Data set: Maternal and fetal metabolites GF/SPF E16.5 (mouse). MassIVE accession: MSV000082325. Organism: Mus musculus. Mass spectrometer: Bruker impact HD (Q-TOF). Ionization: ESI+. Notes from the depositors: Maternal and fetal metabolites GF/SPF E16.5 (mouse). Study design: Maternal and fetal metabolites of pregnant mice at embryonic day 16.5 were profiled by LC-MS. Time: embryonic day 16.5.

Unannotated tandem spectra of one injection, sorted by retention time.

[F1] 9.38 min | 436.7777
81.070:10
85.027:4
86.100:6
113.065:4
119.052:5
124.998:7
169.072:4
170.005:5
179.037:7
184.076:6
201.934:5
207.032:4
211.062:4
216.970:5
219.851:6
254.992:5
334.064:5
335.409:4
341.233:9
348.119:4
348.346:5
367.113:4
367.194:100
368.188:12
368.660:5
370.201:5
373.192:4
376.185:4
379.300:6
385.202:5
391.210:7
394.124:4
414.175:5
416.239:5
435.223:4
436.780:27

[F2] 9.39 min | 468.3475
80.974:2
133.084:3
142.024:5
155.007:6
184.078:3
198.055:3
267.281:3
270.703:3
283.177:11
294.317:48
295.321:16
312.326:8
313.326:8
327.332:2
356.226:2
367.195:3
381.083:3
385.203:2
392.298:4
393.303:2
395.255:2
404.099:2
423.277:3
425.304:11
426.296:3
436.780:6
437.741:2
448.318:6
449.162:2
450.333:12
451.365:5
466.215:3
466.328:100
468.344:38

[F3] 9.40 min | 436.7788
85.098:4
86.089:4
125.004:5
131.090:5
178.097:4
180.955:4
184.075:6
213.067:4
235.070:3
261.064:3
267.134:4
267.271:4
269.067:4
295.147:4
314.914:4
323.095:4
327.200:3
331.312:4
337.212:5
341.689:4
349.924:4
351.190:4
352.810:4
355.680:4
359.244:6
367.084:4
367.196:100
368.196:22
385.207:6
390.082:4
393.126:4
431.002:4
434.768:4
434.797:4
435.278:4
436.780:19

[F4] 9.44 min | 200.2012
83.085:7
98.976:23
137.941:5
138.975:8
157.975:15
159.012:6
159.947:6
159.973:6
170.090:3
175.987:24
177.959:4
177.980:5
178.967:4
182.198:6
183.953:6
185.981:5
200.202:100

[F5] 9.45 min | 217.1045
79.055:4
100.991:6
125.061:7
131.005:6
131.999:2
132.956:5
133.033:6
133.930:14
136.100:4
153.945:6
156.867:2
159.008:5
167.022:5
175.099:5
193.155:5
194.961:4
196.114:21
196.775:4
197.113:5
198.115:10
205.112:26
212.192:4
217.106:100

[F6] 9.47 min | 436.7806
83.085:4
86.096:13
119.084:5
133.035:8
139.117:4
143.108:4
144.082:4
162.950:7
163.013:6
164.072:5
181.022:4
220.959:5
236.877:4
246.904:4
253.145:4
270.017:6
292.873:4
311.109:4
312.312:4
317.207:4
330.923:5
335.193:6
335.954:4
341.238:7
343.255:4
360.265:9
364.389:4
367.196:100
368.197:7
369.207:11
403.765:5
411.191:4
415.386:4
419.257:5
435.278:6
436.775:37

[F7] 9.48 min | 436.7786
98.981:7
155.011:9
163.030:5
163.999:4
173.046:4
174.900:4
175.028:4
182.972:4
184.073:7
185.080:6
187.076:4
191.042:6
207.002:4
222.017:6
228.071:4
232.946:4
237.079:4
261.032:5
268.881:5
276.858:5
297.137:7
307.984:5
311.296:8
324.238:5
335.187:5
339.159:4
341.240:7
355.332:6
356.217:4
364.263:6
367.195:100
368.207:28
393.134:5
425.297:6
435.187:5
436.776:45

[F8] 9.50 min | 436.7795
86.097:7
119.087:4
129.068:4
135.115:4
151.044:6
172.152:4
184.074:12
225.017:4
227.195:5
232.073:4
251.075:5
264.263:4
265.110:4
316.909:7
323.222:7
329.244:5
339.083:5
339.288:5
341.234:5
353.024:4
366.181:4
367.196:100
368.196:12
368.229:4
369.200:5
376.249:4
390.154:5
390.855:4
395.706:4
396.140:6
401.304:5
408.081:5
408.238:4
426.801:5
434.889:4
436.780:28

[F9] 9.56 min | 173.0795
125.966:11
130.066:19
131.933:25
132.108:12
132.959:10
149.939:7
170.975:10
173.078:100

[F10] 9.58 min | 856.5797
80.946:4
86.097:4
132.094:4
146.981:11
184.077:18
252.066:4
257.289:5
308.088:5
351.267:4
441.964:5
462.056:5
473.100:7
513.255:6
520.006:5
531.976:4
597.449:4
597.495:6
605.782:5
630.343:5
641.991:4
652.528:5
673.509:21
674.467:4
674.522:10
675.545:4
730.384:4
746.184:5
769.482:4
797.502:21
798.517:21
799.520:6
800.253:4
853.439:5
853.570:4
854.542:7
856.579:100

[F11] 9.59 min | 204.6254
81.070:4
82.979:4
83.071:3
86.975:4
98.982:4
105.042:4
106.984:3
110.106:4
114.994:4
122.101:6
129.128:5
131.002:43
133.012:7
133.964:2
135.118:11
136.965:3
148.927:3
149.012:41
149.142:6
151.154:5
155.143:3
159.012:5
162.948:4
163.148:4
167.017:3
180.958:4
184.111:21
193.119:100

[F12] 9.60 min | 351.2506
97.098:2
121.104:5
123.043:2
139.818:2
150.141:3
151.094:3
158.998:3
193.116:3
196.926:3
199.934:2
208.883:3
210.032:2
223.057:2
223.094:3
237.218:2
250.206:4
262.231:3
278.145:2
287.918:2
289.911:2
293.179:2
306.936:2
311.186:7
316.072:4
329.197:2
330.206:2
332.171:3
337.269:2
348.713:4
348.749:13
349.174:5
349.245:12
349.281:2
349.743:8
351.250:100

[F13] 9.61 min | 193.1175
87.044:89
116.964:89
123.084:93
128.985:70
135.042:100
136.120:74
159.972:93
170.947:82
176.080:85
188.956:93
189.975:63

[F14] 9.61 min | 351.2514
81.069:5
84.080:3
99.119:5
162.085:4
181.041:4
203.018:3
215.062:5
221.057:3
223.094:6
223.128:5
230.149:5
248.923:10
257.108:6
260.831:6
269.850:5
281.916:7
283.108:5
305.298:4
311.108:8
315.161:3
315.858:5
321.207:7
331.177:3
348.970:2
349.039:11
349.145:5
349.209:4
349.256:4
349.301:4
351.250:100

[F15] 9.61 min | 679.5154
86.099:3
102.096:3
104.106:3
115.037:2
133.091:3
184.072:11
211.030:3
232.089:2
238.053:3
257.167:3
341.277:2
351.251:100
352.254:24
385.173:3
393.257:4
433.959:3
452.066:3
474.305:3
496.760:4
507.327:3
512.269:3
515.812:3
531.975:3
539.388:2
566.023:3
574.695:5
596.962:3
604.576:4
620.271:3
633.318:3
639.298:2
660.350:3
676.448:6
677.195:5
677.394:3
677.472:4

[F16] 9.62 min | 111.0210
78.000:13
78.999:42
79.997:11
87.005:31
87.051:6
88.005:100
89.003:26
91.009:11
93.003:14
96.013:6
97.012:89
99.947:10
100.011:43
101.010:23
105.017:13
106.015:14
107.015:14
108.989:7
109.018:11
111.022:11

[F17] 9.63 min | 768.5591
85.098:4
119.084:4
120.964:3
121.106:3
125.134:4
132.014:4
133.100:5
151.148:5
166.126:5
184.076:17
191.180:3
201.128:3
259.203:3
283.902:3
310.315:7
318.053:4
323.275:4
330.277:5
331.287:5
341.309:21
343.268:4
395.315:6
396.335:4
439.679:4
570.495:4
601.039:3
627.537:100
628.543:37
629.448:5
629.544:10
645.423:4
664.644:4
680.165:4
716.688:4
766.372:3
768.556:59

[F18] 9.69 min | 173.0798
115.954:5
125.964:7
131.931:4
131.949:4
132.955:5
144.092:8
149.941:12
149.976:5
157.121:3
171.097:6
173.080:100

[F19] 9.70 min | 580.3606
95.084:3
99.042:5
104.110:3
123.117:3
125.060:3
128.072:3
136.063:3
137.125:3
139.091:3
141.169:3
154.100:3
184.077:6
191.014:3
267.267:4
290.927:3
301.054:3
304.301:3
314.102:3
364.255:3
395.318:8
396.331:5
401.866:3
416.742:3
424.250:3
439.294:5
439.344:100
440.346:24
441.355:9
506.371:3
522.004:3
529.181:3
558.227:3
562.344:7
563.356:3
578.367:5
580.367:59

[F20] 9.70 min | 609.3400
108.050:3
137.059:3
154.039:3
155.012:4
159.068:4
174.988:3
183.107:3
184.076:7
194.093:3
205.130:3
264.259:3
299.069:4
338.178:4
355.129:3
378.184:4
383.165:3
407.182:3
425.319:20
426.330:10
442.700:4
444.764:5
446.264:5
467.323:3
467.372:20
467.423:3
468.377:8
506.119:4
506.378:3
528.767:4
561.698:3
563.165:4
576.915:3
605.308:3
605.862:4
607.337:6
609.342:100

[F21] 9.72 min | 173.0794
84.938:9
90.905:12
104.993:13
112.076:11
128.970:9
132.962:7
140.898:7
148.998:9
149.944:16
151.938:11
173.080:100

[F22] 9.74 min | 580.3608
99.042:20
124.114:11
156.073:11
173.079:10
177.034:10
184.074:34
185.074:18
267.278:14
323.092:9
346.236:11
367.197:17
369.876:13
370.298:11
371.170:10
385.045:12
385.198:11
389.771:9
395.324:11
419.080:9
424.763:13
436.778:10
437.280:9
439.340:100
440.345:57
441.340:10
452.978:12
461.989:9
464.156:11
477.229:16
478.186:14
505.348:10
514.856:11
535.366:13
541.882:10
562.330:17
580.357:67

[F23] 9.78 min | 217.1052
81.072:13
107.087:3
116.988:4
130.995:7
133.928:4
133.958:4
134.996:4
135.931:10
149.014:11
151.941:3
155.128:4
159.005:3
161.128:6
167.019:3
175.948:3
176.985:4
179.009:5
193.111:5
197.117:5
206.127:5
217.106:100

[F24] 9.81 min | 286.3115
85.101:4
113.060:7
150.007:8
181.017:6
217.105:8
219.887:5
242.135:7
247.047:4
251.915:6
261.879:7
268.313:8
269.220:5
270.039:9
278.962:6
279.906:6
282.178:6
284.333:87
286.312:100

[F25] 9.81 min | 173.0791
110.920:10
131.930:7
132.893:8
133.930:6
141.982:10
149.963:11
154.968:7
157.893:9
163.972:10
165.971:8
173.079:100

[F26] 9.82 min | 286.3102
85.104:8
99.119:6
156.890:4
157.903:7
177.964:7
192.957:9
203.181:5
204.153:5
209.120:11
215.889:12
216.116:6
216.893:6
218.122:7
221.939:4
230.864:3
244.114:5
244.917:4
244.996:5
247.095:4
261.898:6
266.113:12
284.327:26
286.313:100

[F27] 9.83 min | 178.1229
117.073:8
135.929:5
138.085:6
153.937:27
156.976:9
178.121:100

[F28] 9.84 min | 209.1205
86.977:2
95.089:4
98.975:3
105.067:3
107.084:4
109.104:3
116.030:3
123.117:4
128.974:3
131.000:17
133.009:3
135.084:4
143.083:3
144.000:3
146.065:3
148.085:2
149.006:3
149.068:5
150.068:7
151.037:2
163.155:2
167.018:6
168.072:6
172.104:4
178.096:2
181.110:6
187.152:3
188.982:2
190.114:3
198.143:2
209.120:100

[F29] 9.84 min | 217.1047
84.046:8
91.056:7
93.071:5
95.084:4
126.981:4
131.004:11
133.935:7
143.085:5
146.039:8
151.948:6
155.142:8
164.984:6
166.989:5
167.026:8
167.989:10
174.109:8
174.955:4
192.876:3
192.971:4
197.805:6
198.022:5
206.124:8
217.105:100

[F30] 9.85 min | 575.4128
99.084:3
107.086:2
142.104:3
172.105:2
184.070:5
193.018:2
209.123:5
216.965:2
217.148:2
218.103:2
226.941:2
243.017:2
256.181:2
271.187:2
297.117:2
308.098:3
324.286:2
337.274:2
343.198:4
365.244:2
372.237:2
377.119:2
377.270:2
386.260:3
387.251:3
398.238:2
411.030:2
449.191:2
466.817:2
515.244:2
543.641:2
557.313:4
572.336:2
573.463:3
573.885:2
575.412:100

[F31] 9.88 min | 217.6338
77.039:5
77.920:2
79.056:2
81.067:4
85.071:4
86.971:3
92.987:4
93.061:2
95.086:16
97.101:2
100.992:2
109.099:11
112.990:3
123.117:4
124.124:3
131.002:62
132.003:3
133.928:3
137.096:2
137.131:3
149.012:36
151.108:2
151.148:2
163.149:3
165.126:2
167.023:5
177.166:3
190.037:3
195.164:3
197.121:100
204.803:3
205.936:2
206.128:50
213.799:4
215.081:2

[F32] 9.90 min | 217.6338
79.053:4
81.072:25
86.972:4
91.053:4
95.086:4
98.098:3
98.978:9
99.082:4
107.087:4
109.100:6
110.065:4
110.968:5
112.994:5
117.075:3
121.087:3
130.977:5
131.002:62
131.058:5
135.118:4
144.050:5
149.011:39
149.133:4
150.014:5
150.133:5
151.146:8
153.126:4
159.089:3
167.018:7
167.141:6
169.025:3
175.149:5
196.849:5
197.121:100
206.126:53
208.756:3
216.119:6

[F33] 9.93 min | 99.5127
84.000:59
87.004:100
88.005:51
88.023:41
90.008:49

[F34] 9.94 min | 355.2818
76.910:3
109.102:7
113.076:5
139.150:5
140.110:5
145.104:5
160.916:5
186.224:4
190.016:4
203.073:3
229.084:4
230.112:2
245.235:3
246.227:7
263.235:13
265.097:4
283.902:4
284.770:2
286.139:2
313.290:3
316.260:3
317.150:5
317.187:6
318.188:5
331.033:4
341.833:4
346.095:3
353.139:10
353.186:6
353.221:2
353.418:3
355.283:100

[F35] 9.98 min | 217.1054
90.947:6
111.082:6
112.992:4
131.002:7
133.932:11
139.148:3
151.937:5
153.977:5
156.886:8
159.086:4
161.005:8
171.000:11
171.987:5
173.130:7
174.960:3
186.919:5
193.025:6
197.121:7
217.105:100

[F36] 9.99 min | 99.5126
74.936:20
77.998:31
87.997:37
97.010:100
98.011:38

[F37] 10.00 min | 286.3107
86.862:4
90.048:5
100.123:8
108.988:11
118.958:8
173.079:11
195.993:10
198.913:7
217.059:6
222.871:5
225.071:4
243.877:5
245.877:4
247.228:7
247.875:6
251.906:6
254.834:8
261.844:4
262.891:6
262.928:5
263.142:7
263.890:13
273.887:6
284.329:11
286.310:100

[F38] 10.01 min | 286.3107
85.101:4
97.100:5
113.059:6
163.000:6
166.082:6
229.035:4
235.202:8
238.874:6
238.928:5
243.980:4
248.168:5
261.896:7
284.327:19
286.311:100

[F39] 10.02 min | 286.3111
90.970:12
112.066:7
139.006:8
140.117:10
172.943:9
199.093:6
208.028:6
215.889:9
221.881:4
230.859:4
233.894:6
243.905:10
251.136:10
261.891:5
263.896:12
284.297:4
284.329:15
286.311:100

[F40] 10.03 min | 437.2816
86.097:9
133.087:8
137.096:4
151.150:3
159.004:5
163.014:6
166.062:8
185.916:3
208.100:3
222.056:3
238.005:4
239.150:4
249.232:3
269.109:4
285.159:5
289.115:3
304.685:3
339.160:4
341.232:4
359.249:8
367.144:4
367.193:100
368.199:27
369.193:3
371.179:4
377.213:3
385.241:4
388.373:5
403.779:3
408.222:4
412.046:4
415.155:4
415.894:3
435.294:6
435.373:4
437.282:11
